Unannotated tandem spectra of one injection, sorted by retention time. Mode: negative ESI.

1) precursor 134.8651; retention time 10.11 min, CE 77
strong (>30%): 134.8658
medium (5-30%): 95.0368 108.8432
weak (<5%): 73.9325

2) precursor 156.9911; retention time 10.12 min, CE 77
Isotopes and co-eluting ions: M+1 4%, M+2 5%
strong (>30%): 59.0139
medium (5-30%): 102.5066 44.8839 42.6762 41.3192 107.5568
weak (<5%): 85.0679

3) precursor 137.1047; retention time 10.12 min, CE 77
strong (>30%): 137.1047
medium (5-30%): 94.0046 119.9298

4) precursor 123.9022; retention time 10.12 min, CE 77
strong (>30%): 123.9023
medium (5-30%): 76.0555 65.9532 74.0913 108.9897

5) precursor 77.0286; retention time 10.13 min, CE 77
strong (>30%): 77.0287
medium (5-30%): 47.8438 55.9811 54.3436

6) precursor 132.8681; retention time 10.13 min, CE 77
strong (>30%): 132.8681
medium (5-30%): 133.0525

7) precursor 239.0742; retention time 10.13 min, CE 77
strong (>30%): 108.0427
medium (5-30%): 77.0286
weak (<5%): 220.4716 220.7110

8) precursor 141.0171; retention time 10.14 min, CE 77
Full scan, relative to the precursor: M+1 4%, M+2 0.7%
strong (>30%): 59.0139

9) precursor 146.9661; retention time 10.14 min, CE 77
strong (>30%): 61.9885
weak (<5%): 45.9935

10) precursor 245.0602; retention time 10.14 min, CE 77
strong (>30%): 160.0826 61.9885
medium (5-30%): 143.0564 163.0664

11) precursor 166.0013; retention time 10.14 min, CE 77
strong (>30%): 108.0426
medium (5-30%): 77.0288 44.9102 148.8782 45.9623

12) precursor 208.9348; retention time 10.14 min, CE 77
strong (>30%): 197.0217 68.6588 87.5527 196.3577 94.3766 104.4662 48.7736

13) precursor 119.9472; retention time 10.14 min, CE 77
strong (>30%): 61.9885
medium (5-30%): 42.0083 46.8067 43.1643 40.5668 78.8533 41.9479

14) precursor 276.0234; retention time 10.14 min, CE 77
strong (>30%): 171.0091 168.9946 231.0260 147.8845 59.9823 213.8189 95.1150

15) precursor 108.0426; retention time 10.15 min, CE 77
strong (>30%): 77.0287 108.0427

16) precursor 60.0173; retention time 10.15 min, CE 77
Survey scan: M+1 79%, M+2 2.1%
strong (>30%): 60.0173

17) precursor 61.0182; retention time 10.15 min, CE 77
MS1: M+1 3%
strong (>30%): 61.0182

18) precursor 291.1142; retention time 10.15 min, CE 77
strong (>30%): 160.0826
medium (5-30%): 74.0111 77.8568 109.1563 51.2663 100.5325 98.3672

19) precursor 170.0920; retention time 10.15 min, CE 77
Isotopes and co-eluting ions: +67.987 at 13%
strong (>30%): 153.0662 170.0921 57.4354 49.2021 63.3308

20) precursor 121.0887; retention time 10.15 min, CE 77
strong (>30%): 121.0891
medium (5-30%): 117.1547 114.9262

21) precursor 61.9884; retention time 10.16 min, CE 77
strong (>30%): 61.9885
medium (5-30%): 45.9935

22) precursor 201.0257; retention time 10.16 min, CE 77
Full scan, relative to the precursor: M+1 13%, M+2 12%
strong (>30%): 59.0139
medium (5-30%): 157.0364
weak (<5%): 201.0266 85.1121

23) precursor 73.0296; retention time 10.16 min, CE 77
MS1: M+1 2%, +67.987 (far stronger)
strong (>30%): 73.0296
medium (5-30%): 68.7891

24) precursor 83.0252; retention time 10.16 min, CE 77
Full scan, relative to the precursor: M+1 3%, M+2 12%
strong (>30%): 83.0253 41.0146

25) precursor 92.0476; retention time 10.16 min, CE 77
strong (>30%): 92.0477
medium (5-30%): 65.0148 70.0135 72.9220

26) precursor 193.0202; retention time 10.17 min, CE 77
strong (>30%): 61.9885
medium (5-30%): 108.0426
weak (<5%): 77.0286 45.9935

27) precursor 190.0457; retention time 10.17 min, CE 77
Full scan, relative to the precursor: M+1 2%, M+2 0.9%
strong (>30%): 108.0426
medium (5-30%): 77.0286
weak (<5%): 103.9296 153.1956

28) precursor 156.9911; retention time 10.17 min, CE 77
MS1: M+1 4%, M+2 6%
strong (>30%): 59.0139
medium (5-30%): 129.6405 47.5287
weak (<5%): 81.4497

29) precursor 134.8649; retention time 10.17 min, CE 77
strong (>30%): 134.8656
medium (5-30%): 68.7887
weak (<5%): 47.0761 89.7512 50.3085 58.8801

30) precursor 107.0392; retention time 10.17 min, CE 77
strong (>30%): 76.0253 77.0288 76.0315 107.0387

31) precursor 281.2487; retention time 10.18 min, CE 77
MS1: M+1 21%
strong (>30%): 281.2494
medium (5-30%): 204.3719

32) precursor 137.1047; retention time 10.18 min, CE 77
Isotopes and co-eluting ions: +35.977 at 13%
strong (>30%): 137.1050
medium (5-30%): 64.5786 56.6998 40.9795

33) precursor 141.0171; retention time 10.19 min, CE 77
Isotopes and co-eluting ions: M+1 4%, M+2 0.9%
strong (>30%): 59.0139

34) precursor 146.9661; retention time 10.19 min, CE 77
strong (>30%): 61.9885
weak (<5%): 45.9935

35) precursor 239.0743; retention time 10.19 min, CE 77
strong (>30%): 108.0426
medium (5-30%): 77.0286
weak (<5%): 239.0748 121.9567

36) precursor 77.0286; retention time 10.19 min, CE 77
strong (>30%): 77.0286
medium (5-30%): 42.0625
weak (<5%): 43.2423 51.9563 46.1508 52.9982

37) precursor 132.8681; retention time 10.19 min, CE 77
strong (>30%): 132.8681
medium (5-30%): 42.0493
weak (<5%): 47.5696 53.8399

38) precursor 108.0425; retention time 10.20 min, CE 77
strong (>30%): 77.0286 108.0426

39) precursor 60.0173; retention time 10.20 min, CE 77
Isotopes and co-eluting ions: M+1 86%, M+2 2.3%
strong (>30%): 60.0173

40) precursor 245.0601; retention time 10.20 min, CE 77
strong (>30%): 160.0825 61.9884
medium (5-30%): 143.0559 98.0627 241.0004

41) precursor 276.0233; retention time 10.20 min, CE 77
strong (>30%): 171.0093 168.9932 196.9991
medium (5-30%): 259.2162 132.9921

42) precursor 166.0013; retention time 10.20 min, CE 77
strong (>30%): 108.0423 77.0290
medium (5-30%): 40.0739 135.6335 47.9733 44.4507 97.5700 94.5210

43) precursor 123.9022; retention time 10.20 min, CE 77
strong (>30%): 123.9023
medium (5-30%): 61.6785 66.2665

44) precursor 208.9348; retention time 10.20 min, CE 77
strong (>30%): 164.9083 159.6530 193.8186 120.6488 102.1152 58.5313

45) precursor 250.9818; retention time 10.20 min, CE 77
strong (>30%): 63.3809 110.2768

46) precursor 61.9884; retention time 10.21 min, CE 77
strong (>30%): 61.9885
medium (5-30%): 45.9935

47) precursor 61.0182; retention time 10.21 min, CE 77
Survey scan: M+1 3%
strong (>30%): 61.0182
weak (<5%): 47.9565

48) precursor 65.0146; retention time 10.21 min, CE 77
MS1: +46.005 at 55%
strong (>30%): 65.0146

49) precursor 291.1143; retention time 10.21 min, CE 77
strong (>30%): 160.0829
medium (5-30%): 239.3124 50.7977 190.5637 95.4931 66.1122 280.0549

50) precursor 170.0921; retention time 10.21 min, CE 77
strong (>30%): 153.0663 94.9169 44.0394 98.8952

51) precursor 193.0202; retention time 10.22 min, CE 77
strong (>30%): 61.9885
medium (5-30%): 108.0425
weak (<5%): 77.0286 45.9935

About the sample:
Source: Escherichia coli
Acquired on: Thermo Orbitrap Exploris 240
Dose: 4x MIC
Time: 4 h
Strain: clinical isolate
Material: bacterial cell pellet
Title: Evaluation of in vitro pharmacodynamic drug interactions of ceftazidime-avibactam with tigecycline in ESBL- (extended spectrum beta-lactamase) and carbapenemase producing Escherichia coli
